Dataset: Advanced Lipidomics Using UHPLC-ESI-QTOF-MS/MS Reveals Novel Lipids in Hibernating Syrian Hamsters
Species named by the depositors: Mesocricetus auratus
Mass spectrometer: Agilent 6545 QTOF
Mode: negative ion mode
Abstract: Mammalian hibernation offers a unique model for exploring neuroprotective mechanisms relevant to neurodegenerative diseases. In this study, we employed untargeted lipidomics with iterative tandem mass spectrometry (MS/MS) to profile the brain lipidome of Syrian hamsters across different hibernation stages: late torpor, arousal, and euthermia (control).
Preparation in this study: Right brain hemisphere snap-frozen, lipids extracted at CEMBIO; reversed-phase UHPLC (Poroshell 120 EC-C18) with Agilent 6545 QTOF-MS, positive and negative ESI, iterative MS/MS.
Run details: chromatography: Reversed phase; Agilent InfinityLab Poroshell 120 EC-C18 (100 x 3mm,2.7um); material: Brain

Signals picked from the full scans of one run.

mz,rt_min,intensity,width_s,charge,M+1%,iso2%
325.238,2.13,6.4e2,6,-,-,-
431.311,2.13,1.2e3,6,1,35,-
459.331,2.13,6.3e2,10,-,-,-
408.292,2.13,6.0e2,6,-,-,-
367.285,2.14,8.7e2,8,-,-,-
664.346,2.14,7.6e2,6,-,-,-
167.975,2.15,1.1e3,60,-,-,-
594.338,2.15,9.6e2,4,1,37,-
353.304,2.15,9.5e2,2,-,-,-
405.286,2.16,8.2e2,5,-,-,-
368.281,2.18,1.5e3,4,-,-,-
509.289,2.18,8.6e2,3,-,-,-
341.287,2.18,7.7e2,4,-,-,-
463.306,2.18,6.6e2,4,-,-,-
411.275,2.19,7.8e2,3,-,-,-
379.248,2.19,6.1e2,6,-,-,-
293.211,2.19,1.5e3,4,-,-,-
668.278,2.19,1.4e3,5,-,-,-
647.300,2.19,6.9e2,6,-,-,-
340.285,2.20,3.5e3,3,-,-,-
638.331,2.20,1.6e3,5,-,-,-
299.258,2.20,1.7e3,3,1,32,-
151.026,2.20,1.0e3,3,-,-,-
646.297,2.20,2.6e3,4,-,-,-
669.281,2.20,6.4e2,4,-,-,-
664.419,2.21,3.3e3,4,1,43,-
457.317,2.21,6.4e2,6,-,-,-
622.336,2.21,1.5e3,5,-,-,-
597.304,2.21,9.0e2,4,-,-,-
99.008,2.22,5.8e2,3,-,-,-
337.237,2.22,7.8e2,7,-,-,-
522.284,2.24,1.5e3,5,1,30,-
447.310,2.24,1.5e3,6,-,-,-
400.287,2.24,6.2e2,7,-,-,-
536.299,2.25,1.8e3,4,1,32,-
678.435,2.25,6.0e2,5,-,-,-
494.288,2.25,5.9e2,5,-,-,-
388.252,2.25,1.0e3,4,-,-,-
399.282,2.25,2.3e3,7,-,-,-
636.351,2.25,1.8e3,3,1,37,-
619.325,2.25,6.9e2,4,-,-,-
650.332,2.25,6.5e2,5,-,-,-
423.251,2.27,3.8e3,3,1,30,-
340.252,2.27,6.5e2,4,-,-,-
339.252,2.28,1.0e3,8,-,-,-
352.249,2.28,6.2e2,6,-,-,-
65.002,2.28,5.9e2,10,-,-,-
550.314,2.28,9.7e2,4,-,-,-
800.384,2.28,6.2e2,5,-,-,-
286.247,2.30,9.4e2,5,-,-,-
724.403,2.30,6.0e2,7,-,-,-
223.027,2.30,6.9e2,3,-,-,-
463.305,2.31,1.0e3,4,-,-,-
539.299,2.31,9.6e2,5,-,-,-
461.291,2.31,7.2e2,6,-,-,-
135.030,2.31,6.9e2,7,-,-,-
338.268,2.32,1.5e3,4,-,-,-
369.263,2.32,7.1e2,7,-,-,-
553.314,2.33,1.0e3,4,-,-,-
666.362,2.33,1.3e3,5,-,-,-
551.299,2.33,1.9e3,4,1,38,-
431.305,2.33,1.1e3,8,1,33,-
509.288,2.34,1.2e3,5,-,-,-
354.265,2.34,1.1e3,5,-,-,-
353.305,2.35,1.1e3,6,1,39,-
521.289,2.35,7.2e2,3,-,-,-
412.306,2.36,1.3e3,5,-,-,-
369.300,2.36,8.8e2,6,-,-,-
716.495,2.36,8.5e2,4,1,47,-
343.248,2.36,3.0e3,5,1,28,-
678.434,2.36,8.4e2,3,-,-,-
326.278,2.36,7.1e2,6,-,-,-
608.320,2.36,7.0e2,4,1,46,-
506.288,2.37,1.5e3,4,-,-,-
622.336,2.37,7.7e2,4,-,-,-
429.286,2.37,7.6e2,1,-,-,-
325.274,2.38,2.4e3,4,-,-,-
534.319,2.38,1.6e3,3,1,31,-
335.220,2.38,1.1e3,5,-,-,-
660.351,2.38,9.0e2,4,-,-,-
412.342,2.38,6.6e2,4,-,-,-
521.301,2.39,8.7e2,4,-,-,-
89.024,2.39,8.1e2,4,-,-,-
483.296,2.39,7.3e2,3,-,-,-
381.264,2.39,8.0e2,9,-,-,-
349.274,2.39,6.4e2,8,-,-,-
520.304,2.40,3.0e3,3,-,-,-
151.026,2.40,8.4e2,6,-,-,-
415.272,2.40,6.8e2,3,-,-,-
505.254,2.40,8.5e2,4,-,-,-
562.314,2.40,6.7e2,6,-,-,-
674.367,2.41,7.5e2,4,1,38,-
587.257,2.41,6.1e2,3,-,-,-
311.259,2.41,9.2e2,8,-,-,-
437.267,2.41,1.5e3,3,-,-,-
636.350,2.41,1.2e3,3,-,-,-
366.301,2.42,3.5e3,6,1,29,-
366.265,2.42,1.2e3,4,-,-,-
576.330,2.42,1.2e3,4,1,36,-
299.258,2.43,1.4e3,3,-,-,-
352.287,2.43,8.7e2,4,-,-,-
567.324,2.43,7.1e2,5,-,-,-
390.322,2.43,6.7e2,4,-,-,-
515.326,2.43,6.3e2,5,-,-,-
696.409,2.44,7.0e2,3,-,-,-
634.336,2.44,1.3e3,4,-,-,-
517.338,2.44,1.3e3,4,1,33,-
473.319,2.44,9.1e2,6,-,-,-
443.301,2.45,1.4e3,3,-,-,-
497.311,2.45,7.9e2,3,-,-,-
183.102,2.45,6.0e2,4,-,-,-
635.340,2.45,7.9e2,3,-,-,-
710.422,2.45,6.3e2,4,-,-,-
523.327,2.46,9.4e2,4,-,-,-
409.302,2.47,6.7e2,8,-,-,-
578.346,2.48,6.5e2,6,-,-,-
411.289,2.48,1.7e3,4,1,36,-
648.351,2.49,9.2e2,5,-,-,-
473.324,2.49,7.8e2,5,-,-,-
351.290,2.50,1.1e3,7,-,-,-
323.259,2.50,1.0e3,5,-,-,-
401.342,2.50,6.2e2,3,-,-,-
395.280,2.51,7.2e2,4,-,-,-
367.307,2.51,6.3e2,2,-,-,-
491.337,2.51,6.0e2,10,-,-,-
380.280,2.52,2.3e3,5,1,27,-
534.281,2.52,1.4e3,3,-,-,-
534.319,2.52,7.2e2,3,-,-,-
620.356,2.52,6.5e2,8,-,-,-
579.330,2.52,2.6e3,4,1,39,-
357.282,2.52,8.4e2,3,-,-,-
369.263,2.52,8.1e2,4,-,-,-
227.201,2.53,1.9e3,4,-,-,-
433.297,2.53,1.0e3,4,1,35,-
535.304,2.53,7.1e2,5,1,52,-
356.280,2.53,2.5e3,4,-,-,-
473.282,2.54,2.1e3,3,1,43,-
419.316,2.54,1.0e3,5,1,37,-
692.449,2.54,9.5e2,3,-,-,-
475.289,2.55,7.1e2,4,-,-,-
431.314,2.55,6.3e2,5,-,-,-
670.390,2.55,8.6e2,4,-,-,-
430.290,2.55,6.9e2,4,-,-,-
383.290,2.56,7.3e2,7,-,-,-
429.286,2.57,2.8e3,4,-,-,-
654.362,2.57,2.5e3,3,1,38,-
652.381,2.57,9.7e2,6,1,42,-
638.364,2.57,8.3e2,7,-,-,-
684.408,2.57,7.5e2,5,-,-,-
373.269,2.57,7.4e2,5,1,36,-
543.354,2.57,1.1e3,3,-,-,-
676.344,2.57,6.4e2,4,-,-,-
463.283,2.58,3.2e3,4,-,-,-
769.377,2.58,1.1e3,4,1,59,-
412.342,2.59,1.9e3,3,1,22,-
593.345,2.59,1.4e3,4,1,42,-
341.269,2.59,8.4e2,6,1,32,-
668.377,2.59,1.8e3,4,1,51,-
680.341,2.59,1.1e3,5,-,-,-
496.342,2.59,7.4e2,4,1,46,-
581.364,2.60,1.3e3,4,-,-,-
428.338,2.60,1.1e3,6,-,-,-
650.366,2.60,9.1e2,4,1,43,-
549.339,2.60,6.8e2,3,-,-,-
662.362,2.60,8.9e2,4,1,30,-
499.328,2.60,8.7e2,5,-,-,-
800.355,2.60,6.5e2,5,-,-,-
491.239,2.61,9.9e2,4,1,33,-
592.322,2.61,7.6e2,3,-,-,-
652.346,2.61,6.2e2,8,-,-,-
580.361,2.61,3.7e3,4,-,-,-
718.352,2.61,1.7e3,4,1,36,-
569.329,2.61,5.9e2,3,-,-,-
518.289,2.62,1.1e3,4,1,53,-
592.301,2.62,7.7e2,3,-,-,-
425.326,2.62,7.5e2,4,-,-,-
610.335,2.62,6.3e2,4,-,-,-
674.307,2.62,6.0e2,3,-,-,-
319.228,2.62,1.9e3,5,1,25,-
604.361,2.62,7.0e2,5,-,-,-
339.253,2.62,3.3e3,4,1,25,-
568.325,2.62,1.6e3,4,-,-,-
637.353,2.63,1.5e3,4,-,-,-
469.315,2.63,9.6e2,4,1,35,-
536.300,2.63,7.9e2,3,1,39,-
523.327,2.63,6.0e2,6,-,-,-
622.371,2.64,2.7e3,3,1,35,-
658.332,2.64,6.6e2,5,-,-,-
429.299,2.64,1.2e3,5,-,-,-
371.280,2.64,6.9e2,2,-,-,-
730.510,2.64,9.6e2,4,1,57,-
573.319,2.64,7.9e2,3,1,60,-
525.341,2.65,6.1e2,11,-,-,-
624.352,2.65,5.8e2,6,-,-,-
489.304,2.65,1.4e3,4,-,-,-
557.300,2.65,8.4e2,4,-,-,-
479.323,2.66,9.8e2,19,-,-,-
682.360,2.66,6.5e2,8,-,-,-
499.342,2.67,1.8e3,5,1,42,-
506.295,2.67,7.4e2,3,-,-,-
582.341,2.67,7.1e2,5,-,-,-
351.291,2.67,6.0e2,4,-,-,-
321.244,2.67,1.9e3,4,1,28,-
323.259,2.67,1.5e3,3,-,-,-
228.205,2.67,1.3e3,3,-,-,-
349.237,2.67,7.4e2,3,-,-,-
327.290,2.68,8.5e2,3,-,-,-
347.241,2.68,8.4e2,4,-,-,-
395.239,2.68,6.7e2,4,-,-,-
636.387,2.68,3.4e3,3,1,33,12
464.286,2.69,1.7e3,3,-,-,-
417.302,2.69,8.8e2,5,-,-,-
638.332,2.69,5.9e2,3,-,-,-
410.328,2.69,1.0e3,4,1,42,-
420.318,2.69,8.1e2,4,-,-,-
718.391,2.70,8.3e2,5,-,-,-
504.309,2.70,8.3e2,4,-,-,-
664.280,2.70,7.3e2,3,-,-,-
500.275,2.70,6.9e2,2,-,-,-
410.325,2.70,1.1e3,4,1,39,-
350.306,2.70,7.5e2,3,-,-,-
648.387,2.70,7.1e2,4,-,-,-
576.270,2.70,6.8e2,4,-,-,-
586.291,2.70,6.8e2,5,-,-,-
642.299,2.71,2.0e3,4,1,35,-
534.281,2.71,1.9e3,4,1,35,-
455.301,2.71,1.5e3,4,1,32,-
607.361,2.71,7.6e2,4,1,52,-
413.298,2.71,6.9e2,9,-,-,-
187.097,2.71,7.8e2,4,-,-,-
419.316,2.71,2.1e3,3,-,-,-
616.283,2.71,1.2e3,4,1,29,-
345.261,2.71,1.0e3,3,-,-,-
724.302,2.71,9.6e2,4,-,-,-
450.329,2.72,1.2e3,4,-,-,-
678.363,2.72,7.2e2,5,-,-,-
431.304,2.72,7.7e2,6,-,-,-
369.263,2.73,6.8e2,5,-,-,-
449.326,2.73,3.6e3,4,-,-,-
389.303,2.73,8.1e2,4,-,-,-
127.075,2.73,5.9e2,10,-,-,-
417.320,2.73,6.6e2,7,-,-,-
345.270,2.74,9.5e2,3,-,-,-
354.301,2.74,1.6e3,3,-,-,-
115.920,2.75,7.3e2,1,-,-,-
405.286,2.75,6.1e2,3,-,-,-
514.324,2.76,6.8e2,8,-,-,-
390.268,2.76,3.5e3,4,1,29,-
662.364,2.77,1.5e3,4,1,35,-
353.268,2.77,9.5e2,4,-,-,-
528.310,2.77,9.2e2,3,-,-,-
744.367,2.78,7.0e2,5,-,-,-
369.301,2.78,1.5e3,6,-,-,-
325.274,2.78,1.7e3,9,1,30,-
387.285,2.78,6.4e2,3,-,-,-
407.257,2.79,1.3e3,4,-,-,-
587.335,2.79,9.4e2,3,1,47,-
491.337,2.79,1.7e3,4,1,43,-
602.307,2.80,2.8e3,4,-,-,-
729.382,2.80,1.2e3,4,1,52,-
512.355,2.80,7.7e2,14,-,-,-
616.322,2.81,2.7e3,4,-,-,-
532.311,2.81,7.9e2,4,-,-,-
698.326,2.81,1.1e3,4,-,-,-
684.311,2.81,9.9e2,4,-,-,-
515.320,2.81,1.3e3,5,1,47,-
305.248,2.81,1.1e3,4,-,-,-
431.315,2.81,9.9e2,5,-,-,-
621.374,2.81,6.8e2,4,-,-,-
329.248,2.81,6.6e2,2,-,-,-
473.323,2.81,6.2e2,7,-,-,-
766.314,2.81,6.0e2,4,-,-,-
617.326,2.82,1.1e3,3,1,34,-
416.299,2.82,9.5e2,4,-,-,-
603.311,2.82,9.4e2,4,-,-,-
638.366,2.82,6.4e2,3,-,-,-
226.164,2.82,5.9e2,8,-,-,-
413.291,2.83,6.2e2,6,-,-,-
480.315,2.83,6.3e2,6,-,-,-
389.298,2.84,1.0e3,3,-,-,-
382.296,2.84,6.9e2,8,-,-,-
640.347,2.84,3.4e3,4,-,-,-
381.263,2.84,7.9e2,3,-,-,-
608.320,2.84,2.0e3,5,1,41,17
479.321,2.84,1.5e3,6,-,-,-
630.301,2.84,1.2e3,5,-,-,-
697.357,2.84,8.4e2,6,-,-,-
489.277,2.84,8.4e2,3,-,-,-
493.352,2.84,8.3e2,4,-,-,-
641.350,2.85,1.2e3,5,-,-,-
349.235,2.85,1.1e3,6,-,-,-
323.259,2.86,2.0e3,6,-,-,-
506.288,2.86,8.5e2,3,-,-,-
324.261,2.86,7.2e2,2,-,-,-
143.071,2.86,5.9e2,10,-,-,-
401.302,2.87,2.4e3,5,-,-,-
387.276,2.87,6.9e2,4,-,-,-
560.296,2.87,2.2e3,4,1,32,-
433.331,2.87,1.4e3,5,1,42,-
131.034,2.87,6.8e2,17,-,-,-
642.299,2.87,1.3e3,4,1,38,-
681.323,2.87,6.5e2,4,-,-,-
402.305,2.88,8.2e2,5,-,-,-
480.323,2.88,6.9e2,3,-,-,-
714.515,2.88,6.8e2,4,-,-,-
983.020,2.88,8.2e2,2,-,-,-
724.303,2.88,6.9e2,3,1,41,-
620.357,2.89,7.5e2,6,-,-,-
110.007,2.89,7.3e2,2,-,-,-
564.330,2.89,6.5e2,5,-,-,-
622.342,2.89,8.4e2,5,-,-,-
621.342,2.91,1.7e3,4,-,-,-
628.284,2.91,8.1e2,4,-,-,-
387.283,2.91,8.1e2,3,1,34,-
546.281,2.91,1.5e3,4,1,35,-
710.288,2.91,6.4e2,5,-,-,-
389.300,2.91,1.1e3,4,-,-,-
485.348,2.91,6.2e2,4,-,-,-
341.269,2.92,7.2e2,8,-,-,-
655.420,2.92,6.5e2,4,1,65,-
329.248,2.92,1.5e3,3,-,-,-
433.272,2.93,2.0e3,3,1,20,-
341.305,2.93,2.4e3,3,1,24,-
471.333,2.93,1.6e3,14,1,39,-
552.331,2.93,6.0e2,4,-,-,-
423.311,2.94,2.4e3,19,-,-,-
692.412,2.94,6.1e2,4,-,-,-
417.321,2.94,9.0e2,7,-,-,-
371.290,2.94,6.7e2,6,-,-,-
340.286,2.95,7.4e2,3,-,-,-
534.320,2.96,2.8e3,3,1,31,-
602.346,2.96,8.9e2,4,1,40,-
638.367,2.96,7.9e2,5,-,-,-
417.330,2.96,9.6e2,1,-,-,-
387.277,2.97,7.4e2,3,-,-,-
525.352,2.97,1.4e3,5,1,37,24
416.323,2.97,8.5e2,2,-,-,-
622.371,2.98,1.5e3,4,-,-,-
417.333,2.98,1.1e3,2,-,-,-
424.314,2.98,9.5e2,11,-,-,-
413.298,2.98,8.3e2,5,-,-,-
277.216,2.98,6.4e2,2,-,-,-
347.011,2.98,6.1e2,19,-,-,-
548.335,2.99,3.5e3,4,-,-,-
576.366,2.99,2.7e3,4,1,40,-
375.275,2.99,9.7e2,4,-,-,-
623.373,2.99,8.1e2,4,-,-,-
549.339,3.00,1.6e3,3,-,-,-
545.369,3.00,8.7e2,4,-,-,-
415.320,3.01,1.9e3,7,-,-,-
433.321,3.01,1.2e3,4,1,39,-
718.428,3.01,6.1e2,3,-,-,-
606.341,3.01,5.9e2,10,-,-,-
787.439,3.01,5.8e2,6,-,-,-
408.312,3.01,1.0e3,5,1,32,-
508.304,3.01,9.3e2,4,1,52,-
635.359,3.01,6.4e2,3,-,-,-
692.379,3.02,6.4e2,10,-,-,-
504.309,3.03,6.2e2,8,-,-,-
99.023,3.03,6.1e2,26,-,-,-
111.004,3.04,1.6e3,16,-,-,-
725.389,3.04,6.5e2,4,-,-,-
692.449,3.04,9.1e2,3,1,43,-
313.274,3.04,8.4e2,6,-,-,-
351.254,3.04,7.4e2,2,-,-,-
634.372,3.04,6.3e2,7,-,-,-
523.324,3.04,5.9e2,4,-,-,-
417.289,3.05,7.0e2,3,-,-,-
636.352,3.05,1.7e3,5,1,38,-
491.337,3.05,8.8e2,8,-,-,-
151.026,3.05,6.6e2,5,-,-,-
434.332,3.05,6.5e2,6,-,-,-
543.363,3.05,6.1e2,5,1,50,-
522.319,3.06,1.3e3,4,-,-,-
239.063,3.06,8.8e2,5,-,-,-
389.305,3.06,1.3e3,3,-,-,-
407.316,3.06,9.3e2,3,-,-,-
437.287,3.06,8.6e2,4,-,-,-
223.027,3.07,1.1e3,4,-,-,-
340.208,3.07,1.0e3,5,-,-,-
482.403,3.07,6.6e2,5,-,-,-
501.242,3.07,2.3e3,5,1,25,-
417.332,3.07,1.1e3,6,-,-,-
351.220,3.07,9.8e2,5,-,-,-
367.234,3.07,5.9e2,3,-,-,-
353.215,3.08,3.9e3,5,1,29,51
533.454,3.08,2.8e3,3,1,43,-
1176.234,3.08,2.8e3,3,1,36,-
436.283,3.08,2.7e3,4,-,-,-
564.330,3.08,2.3e3,3,1,32,-
615.458,3.08,2.1e3,3,1,46,-
663.522,3.08,1.7e3,5,1,47,-
451.282,3.08,1.5e3,4,-,-,-
675.542,3.08,1.3e3,5,1,67,-
583.244,3.08,1.2e3,5,1,35,-
321.242,3.08,9.4e2,6,-,-,-
779.463,3.08,8.1e2,4,1,67,-
674.367,3.09,2.4e3,5,1,39,-
481.400,3.09,1.7e3,4,-,-,-
697.461,3.09,1.4e3,3,-,-,-
